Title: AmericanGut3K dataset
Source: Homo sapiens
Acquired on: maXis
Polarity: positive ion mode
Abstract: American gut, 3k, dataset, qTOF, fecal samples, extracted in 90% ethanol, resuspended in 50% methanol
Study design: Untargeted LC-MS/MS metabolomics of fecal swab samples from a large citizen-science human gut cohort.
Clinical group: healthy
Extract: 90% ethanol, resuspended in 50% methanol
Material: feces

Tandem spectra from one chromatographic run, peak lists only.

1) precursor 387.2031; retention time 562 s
strong (>30%): 387.199
medium (5-30%): 385.349 385.259 341.196 385.293 384.736 95.083 341.119 340.352 97.067 288.114
weak (<5%): 135.120 149.130

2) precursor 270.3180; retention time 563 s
strong (>30%): 85.098 113.132 137.096 157.024 151.143
medium (5-30%): 253.242

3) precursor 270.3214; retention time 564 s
strong (>30%): 227.254 85.100 155.106 252.199

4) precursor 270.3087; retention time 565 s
strong (>30%): 226.263 251.154 268.268 213.111

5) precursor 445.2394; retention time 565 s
strong (>30%): 445.240 399.231 443.326
medium (5-30%): 443.290 318.173 374.348 148.979 355.244 149.098 341.017 427.344 185.131 281.049 426.319 443.222 425.372

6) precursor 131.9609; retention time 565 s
strong (>30%): 121.965 131.960
medium (5-30%): 86.094 122.966
weak (<5%): 121.944

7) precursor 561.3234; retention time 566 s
strong (>30%): 561.323 559.378 310.308 282.277
medium (5-30%): 515.319 124.085 559.525 265.268 544.512 280.267 429.296 558.422 558.485 281.293 545.534 173.151 512.298 166.096 527.491 242.299 309.319 93.068 131.053 381.323 546.521 153.126 285.133 387.391 326.304 342.269 264.264 262.252 355.245 558.348 458.274 469.303

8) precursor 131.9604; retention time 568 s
strong (>30%): 121.965 131.960
medium (5-30%): 86.096
weak (<5%): 123.964

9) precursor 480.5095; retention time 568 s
strong (>30%): 480.512
medium (5-30%): 98.983 240.268 478.282 111.119 117.112
weak (<5%): 229.268 257.263 109.103 237.810 283.185 465.384 205.185 165.165 202.212 100.984 228.234 465.342 282.331

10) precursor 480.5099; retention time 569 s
strong (>30%): 480.515
medium (5-30%): 98.982 115.048 451.513 353.327 80.971 478.911 462.191 465.390 222.157
weak (<5%): 352.294 342.208 89.055 478.422 270.315 109.017 111.115 478.482 268.175 186.128 454.835

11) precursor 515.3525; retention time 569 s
strong (>30%): 515.351
medium (5-30%): 98.982 84.042 297.913 428.276 333.346 435.375 496.334 512.387 513.420 411.271 457.211 506.351 512.510 513.501 489.786 512.151

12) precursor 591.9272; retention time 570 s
strong (>30%): 327.331 588.546 255.243 589.415 589.360 183.151 588.494 590.402 472.824 589.573 178.118 283.259 474.445 590.189 310.312 545.376 211.179 101.094 298.262 280.323 310.274 591.922
medium (5-30%): 311.300 334.242 489.069 532.437 353.238 589.273 308.296 590.309 266.279 87.038 109.089 159.121 410.221 572.548

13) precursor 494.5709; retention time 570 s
strong (>30%): 494.566
medium (5-30%): 98.981 435.362 267.180 491.300 457.345
weak (<5%): 283.190 465.359 242.292 271.313 348.248 365.202 437.187 492.514 427.793 367.452 385.811

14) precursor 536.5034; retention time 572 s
strong (>30%): 282.281 299.310
medium (5-30%): 264.268 518.489 283.286 255.241 254.864 307.801 265.272 284.955 190.996 182.911 254.245 300.308 516.471 291.798 515.520 207.029 281.289 262.805 363.168 449.280 100.070 534.364 534.485 256.271 273.780 282.243 327.195 533.413 310.260

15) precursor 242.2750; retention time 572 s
strong (>30%): 85.099 199.223 225.172 83.083

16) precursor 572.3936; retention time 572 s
strong (>30%): 572.390
medium (5-30%): 227.199 311.299 569.309 88.047 283.259 479.305 284.261 569.573 507.407 500.972 101.059 527.350 182.118 228.196 264.264 301.294 552.529 392.286 438.197 517.364 217.143 437.202 570.411

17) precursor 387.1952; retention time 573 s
strong (>30%): 387.196
medium (5-30%): 385.261 341.197 342.197 385.310 339.338
weak (<5%): 372.236 177.111 245.072

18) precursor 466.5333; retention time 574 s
strong (>30%): 466.535
medium (5-30%): 283.174 432.812 227.196 464.467 345.208 423.341
weak (<5%): 464.256 89.053 242.245 408.239 421.346 431.421 428.306 449.337

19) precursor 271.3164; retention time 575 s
strong (>30%): 271.318
medium (5-30%): 124.085 206.192 201.137

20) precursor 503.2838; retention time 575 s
strong (>30%): 503.286
medium (5-30%): 457.281 305.186 501.375 255.234 319.129 365.941 465.012 135.078 133.088 353.228 473.989 423.872 489.288 500.397 459.326 97.100 399.231
weak (<5%): 254.113 499.360

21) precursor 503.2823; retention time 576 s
strong (>30%): 503.285
medium (5-30%): 501.326 399.240 264.261 501.373 411.253 433.370 179.106
weak (<5%): 131.084 457.274 227.102 446.249 500.475 500.749 239.178 437.188 461.021 460.981 500.376

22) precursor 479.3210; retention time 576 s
strong (>30%): 98.982 479.324
medium (5-30%): 339.993 311.135 477.306 435.365 441.800 145.100 431.347 116.994 241.214 177.109 226.213 230.242 267.175 397.971 476.447
weak (<5%): 227.159 167.071 220.164 476.282 435.497 184.879 436.374 268.174 425.392

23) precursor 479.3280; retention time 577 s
strong (>30%): 479.326 98.982
medium (5-30%): 267.168 113.130 119.089 431.322 324.359 99.081 312.130
weak (<5%): 85.957 87.042 254.022 208.896 256.800 477.312 435.356 441.798 276.951 459.272 477.380

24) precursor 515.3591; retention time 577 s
strong (>30%): 515.355
medium (5-30%): 84.045 512.510 165.095 344.971 469.330 197.116 513.321 141.163 416.222 511.282 479.320
weak (<5%): 162.132 267.175 512.399

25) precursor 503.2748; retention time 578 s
strong (>30%): 457.286 498.812 500.379 501.410 459.293 250.245 500.980 415.234 476.289 501.303 231.143 345.154 146.104 314.201 319.302 399.222

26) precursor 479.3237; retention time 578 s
strong (>30%): 479.323 98.982
medium (5-30%): 267.165 435.380 87.044 116.991 283.274 421.199 293.139 256.260 221.091 236.122 311.140 339.011 476.511
weak (<5%): 268.168 476.422

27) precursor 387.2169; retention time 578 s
strong (>30%): 385.247 341.196 342.186 331.976
medium (5-30%): 368.400 385.299 371.224 203.015

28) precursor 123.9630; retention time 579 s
strong (>30%): 124.085 123.962
medium (5-30%): 123.078
weak (<5%): 123.052

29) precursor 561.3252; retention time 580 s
strong (>30%): 561.326 559.379
medium (5-30%): 515.315 310.318 559.502 282.276 519.261 558.509 520.255 421.981 129.098 273.177 124.085 151.025 307.302 480.324 459.281 502.533
weak (<5%): 233.155 264.262 469.316 205.160 199.167 226.115 326.879 451.016 175.135

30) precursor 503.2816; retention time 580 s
strong (>30%): 503.277
medium (5-30%): 501.372 457.298 501.340 501.277 501.315 464.965 501.504 411.263 98.101 203.129 311.299 437.191
weak (<5%): 500.524

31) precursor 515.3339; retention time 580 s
strong (>30%): 133.086 117.088 472.436 512.492 231.099 109.100 83.082 445.252 83.059 419.659 241.258 267.174 264.269 311.281 422.828 469.309 512.389 436.379 229.209

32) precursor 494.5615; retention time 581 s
strong (>30%): 494.566
medium (5-30%): 98.980 242.282 267.165 492.554
weak (<5%): 435.354 187.034 268.177 452.380 472.791 203.128 191.866 453.346 272.322 283.264 432.920

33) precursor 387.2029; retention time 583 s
strong (>30%): 385.296 283.149 223.058 227.032 98.980 319.160 227.089 81.034
medium (5-30%): 371.233

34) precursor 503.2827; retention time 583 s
strong (>30%): 503.281
medium (5-30%): 128.995 457.282 501.351 265.245 135.103 387.350 500.335 501.301 500.403
weak (<5%): 333.165

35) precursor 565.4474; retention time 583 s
strong (>30%): 565.450 310.309 562.324
medium (5-30%): 326.274 563.374 563.325 282.267 309.319 501.242 327.339 344.283 328.345 562.393 147.093 312.311 325.310 458.288 176.137 490.157 520.516 233.227 311.317 215.118 270.311 471.291 516.329 301.280 490.040 429.280 503.335
weak (<5%): 281.301 284.290 522.251

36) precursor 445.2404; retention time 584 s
strong (>30%): 445.239
medium (5-30%): 443.333 443.301 399.239 174.911 261.134 201.772
weak (<5%): 166.093 333.846 400.246 341.186

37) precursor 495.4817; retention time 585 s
strong (>30%): 493.227 435.361 425.818 98.981 493.547 270.321 363.789 267.173 366.344 459.453
medium (5-30%): 348.364 242.293 435.326 337.800 80.946 475.768 478.489 133.086 135.052 477.464 145.084 457.313 246.803 492.255 492.514 274.791 407.390 489.761

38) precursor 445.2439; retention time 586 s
strong (>30%): 445.242 443.293
medium (5-30%): 443.339 399.234 322.710 353.187 427.216 342.189
weak (<5%): 97.101 359.040

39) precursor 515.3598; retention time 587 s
strong (>30%): 84.042 513.520 98.978 286.877 498.477 203.117 512.282 177.110 283.268 512.521 218.120 138.134 512.503 513.426 512.909 513.362 257.262

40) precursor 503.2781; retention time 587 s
strong (>30%): 503.281
medium (5-30%): 501.345 457.279 501.310 88.046 155.106 225.151 283.090 437.243
weak (<5%): 457.320 458.301 179.090 399.227 423.965 458.273
